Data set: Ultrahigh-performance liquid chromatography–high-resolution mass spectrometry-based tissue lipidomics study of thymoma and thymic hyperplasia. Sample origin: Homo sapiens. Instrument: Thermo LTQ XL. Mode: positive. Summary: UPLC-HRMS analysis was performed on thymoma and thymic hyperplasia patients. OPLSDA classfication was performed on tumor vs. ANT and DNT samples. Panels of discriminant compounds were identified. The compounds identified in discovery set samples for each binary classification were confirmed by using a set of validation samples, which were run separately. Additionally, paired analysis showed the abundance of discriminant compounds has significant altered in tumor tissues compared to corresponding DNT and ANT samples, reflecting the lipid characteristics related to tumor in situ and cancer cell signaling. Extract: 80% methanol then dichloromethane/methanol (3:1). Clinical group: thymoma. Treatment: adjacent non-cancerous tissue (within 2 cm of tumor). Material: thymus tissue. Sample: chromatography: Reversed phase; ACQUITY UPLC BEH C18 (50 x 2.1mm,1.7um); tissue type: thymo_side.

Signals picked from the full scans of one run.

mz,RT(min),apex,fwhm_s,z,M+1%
160.181,12.02,4.0e3,15,-,-
338.324,12.02,4.0e3,37,-,-
286.927,12.02,3.4e3,94,-,-
384.337,12.06,1.4e4,47,-,-
152.071,12.06,5.5e3,12,-,-
384.313,12.06,2.9e3,24,-,-
322.238,12.06,2.9e3,32,-,-
198.096,12.11,7.9e3,14,-,-
137.107,12.11,2.9e3,74,-,-
429.367,12.13,3.8e3,32,-,-
799.665,12.14,4.3e3,14,1,46
338.336,12.14,3.2e3,6,-,-
746.614,12.16,5.1e3,3,-,-
747.606,12.16,2.9e3,55,-,-
113.107,12.20,2.7e4,165,-,-
111.091,12.20,2.0e4,26,-,-
115.123,12.20,1.8e4,35,-,-
429.416,12.20,1.2e4,12,-,-
429.432,12.21,3.7e3,27,-,-
780.589,12.25,2.7e4,17,1,43
129.102,12.25,4.0e3,27,-,-
384.384,12.25,3.3e3,20,-,-
429.424,12.28,6.7e3,13,-,-
338.328,12.28,3.3e3,11,-,-
199.969,12.30,6.1e3,43,-,-
384.371,12.30,5.5e3,24,-,-
272.222,12.30,3.8e3,28,-,-
773.664,12.32,3.6e3,13,-,-
429.391,12.34,8.2e3,26,-,-
178.159,12.34,3.4e3,45,-,-
142.026,12.34,3.0e3,40,-,-
198.101,12.35,8.3e3,6,-,-
772.620,12.37,2.0e4,27,1,44
773.650,12.37,8.2e3,22,1,54
761.228,12.39,5.8e3,3,-,-
429.515,12.39,3.4e3,5,-,-
270.207,12.39,3.2e3,92,-,-
156.138,12.39,3.2e3,15,-,-
105.069,12.39,3.1e3,34,-,-
384.378,12.39,2.9e3,17,-,-
